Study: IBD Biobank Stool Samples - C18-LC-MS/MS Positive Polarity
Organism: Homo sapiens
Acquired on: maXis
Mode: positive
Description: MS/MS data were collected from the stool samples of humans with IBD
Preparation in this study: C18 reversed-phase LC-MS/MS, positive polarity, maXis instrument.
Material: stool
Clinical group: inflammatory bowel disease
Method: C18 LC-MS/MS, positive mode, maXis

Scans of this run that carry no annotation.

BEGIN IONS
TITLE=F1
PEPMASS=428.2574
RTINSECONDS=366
105.067 8
107.087 8
119.082 6
121.099 6
122.100 6
133.095 8
135.117 11
145.097 8
147.113 11
159.113 11
161.130 7
162.107 21
171.114 9
173.127 9
175.145 10
179.100 5
185.126 10
187.147 6
189.155 6
194.120 8
199.141 6
213.158 25
228.178 7
241.184 11
254.195 6
261.177 7
319.232 6
337.242 21
338.250 12
355.252 100
355.306 8
356.257 30
357.259 11
373.266 15
393.192 11
411.207 20
END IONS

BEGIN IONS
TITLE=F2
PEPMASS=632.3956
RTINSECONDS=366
131.083 3
145.097 3
147.112 3
159.112 3
177.123 3
181.119 3
185.128 4
187.145 3
207.134 3
213.159 5
227.173 4
247.163 5
259.160 3
319.232 4
337.244 11
355.253 100
356.256 29
357.257 3
373.262 19
374.268 7
375.269 3
391.272 3
410.245 3
411.208 7
412.211 4
429.220 15
430.222 4
447.228 38
447.301 3
448.232 9
449.236 3
465.239 25
466.240 11
467.243 5
483.249 12
484.252 4
END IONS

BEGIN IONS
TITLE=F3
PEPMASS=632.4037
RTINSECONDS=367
105.067 3
145.098 4
147.115 4
149.130 5
159.116 5
161.129 6
181.119 6
207.135 4
213.162 5
215.176 5
227.135 3
227.175 3
245.149 5
247.166 4
259.167 4
319.237 4
337.249 14
338.251 4
355.258 100
356.260 30
357.265 8
368.209 3
373.270 12
374.274 6
375.276 3
411.216 7
429.225 23
430.229 9
447.236 39
448.237 12
449.236 3
465.244 30
466.249 10
467.252 4
483.257 9
484.261 4
END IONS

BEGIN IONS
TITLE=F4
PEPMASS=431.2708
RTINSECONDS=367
55.972 5
107.084 5
113.086 5
119.086 5
129.070 4
137.091 6
139.108 4
144.043 8
144.074 4
145.098 5
159.114 11
162.110 33
163.116 7
173.130 4
182.084 5
193.095 4
197.129 6
199.145 5
205.120 4
208.103 4
213.163 9
235.173 4
250.114 6
251.210 5
263.011 4
270.105 5
271.216 4
338.262 5
355.261 11
372.145 6
372.217 4
411.214 11
412.221 5
429.226 7
429.257 9
431.271 100
END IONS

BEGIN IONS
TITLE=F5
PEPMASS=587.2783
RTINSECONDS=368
108.077 3
255.106 3
284.146 4
299.133 20
300.137 5
301.149 6
331.161 5
333.179 11
343.159 17
344.167 6
346.184 18
347.189 4
348.201 31
349.206 9
390.177 7
391.176 5
392.191 17
393.194 7
404.191 12
405.199 14
406.206 33
407.207 8
419.212 4
420.221 4
421.228 36
422.234 10
447.211 11
448.211 5
450.195 5
462.197 13
463.202 10
464.212 97
465.218 100
466.223 42
467.227 9
587.275 25
END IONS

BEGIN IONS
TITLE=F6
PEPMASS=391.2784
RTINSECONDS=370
105.068 10
107.084 11
119.083 9
121.099 6
131.084 8
133.099 15
135.115 7
143.083 5
145.098 19
147.114 21
149.130 6
157.098 8
159.114 15
161.130 11
171.114 7
173.129 7
175.145 6
185.129 6
187.145 5
189.124 5
199.145 15
201.160 7
207.134 11
211.145 6
213.160 26
215.175 6
225.160 6
227.175 9
241.191 12
247.166 7
261.180 8
319.238 11
337.247 22
355.258 100
356.261 20
373.269 6
END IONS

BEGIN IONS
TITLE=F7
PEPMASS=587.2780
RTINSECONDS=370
156.073 5
180.099 5
298.118 6
299.134 15
301.150 12
314.158 5
331.167 5
333.178 10
334.183 6
343.161 41
344.165 14
346.184 22
347.194 6
348.200 32
349.203 11
355.255 18
356.257 5
390.176 7
392.192 29
393.201 7
404.193 8
405.198 7
406.206 18
407.210 9
421.226 28
422.227 7
431.269 5
447.207 14
450.188 8
462.194 11
463.201 13
464.211 100
465.218 88
466.222 24
467.228 7
587.274 15
END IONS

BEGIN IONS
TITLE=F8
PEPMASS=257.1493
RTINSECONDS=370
91.052 16
93.067 7
95.084 8
103.037 18
103.050 8
105.068 48
106.072 5
107.047 26
107.086 5
117.071 5
119.083 29
120.088 8
121.062 8
128.062 4
129.075 9
133.062 12
133.097 14
135.077 8
137.092 8
139.068 4
144.099 51
145.061 6
145.101 9
147.077 7
151.070 12
161.091 5
161.125 4
161.955 4
162.110 100
163.114 12
165.088 9
167.081 5
179.105 6
197.077 8
231.127 4
249.106 4
END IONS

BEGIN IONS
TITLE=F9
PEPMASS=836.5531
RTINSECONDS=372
167.106 2
337.248 3
353.246 2
355.262 43
356.266 15
357.267 2
371.256 3
373.273 24
374.276 7
391.281 3
426.323 2
427.245 12
428.244 4
429.263 6
431.276 100
432.279 19
447.240 3
448.244 2
449.287 13
450.288 3
623.916 2
632.411 3
632.915 4
801.497 3
819.498 4
820.511 2
END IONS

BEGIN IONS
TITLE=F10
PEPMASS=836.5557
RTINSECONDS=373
337.251 3
353.244 2
355.263 28
356.266 12
357.267 3
373.273 19
374.277 7
375.270 2
389.270 3
391.282 3
426.317 3
427.242 4
429.255 3
431.276 100
432.280 19
449.287 10
465.251 4
623.907 2
632.409 2
819.508 4
820.512 2
END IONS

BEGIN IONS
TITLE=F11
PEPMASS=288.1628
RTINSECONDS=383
115.055 17
132.059 4
137.061 35
138.064 4
143.051 17
144.055 5
146.036 4
147.083 6
151.100 4
152.108 4
157.066 2
160.053 14
161.061 11
165.022 2
171.046 22
172.052 4
175.078 12
188.049 11
203.072 100
204.076 16
205.077 3
288.162 7
END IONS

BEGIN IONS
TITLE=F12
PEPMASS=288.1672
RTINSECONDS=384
91.057 2
107.089 3
115.057 22
116.063 4
131.051 4
132.060 5
133.067 3
134.100 3
137.063 41
138.066 3
143.052 18
144.059 6
147.086 6
151.101 5
152.110 4
153.021 4
157.069 2
160.056 25
161.064 6
162.066 4
165.021 4
171.048 15
172.052 4
175.080 13
176.081 4
185.103 3
188.051 10
189.057 3
190.061 2
203.076 100
204.078 15
205.084 3
220.137 2
224.133 2
260.129 3
288.168 14
END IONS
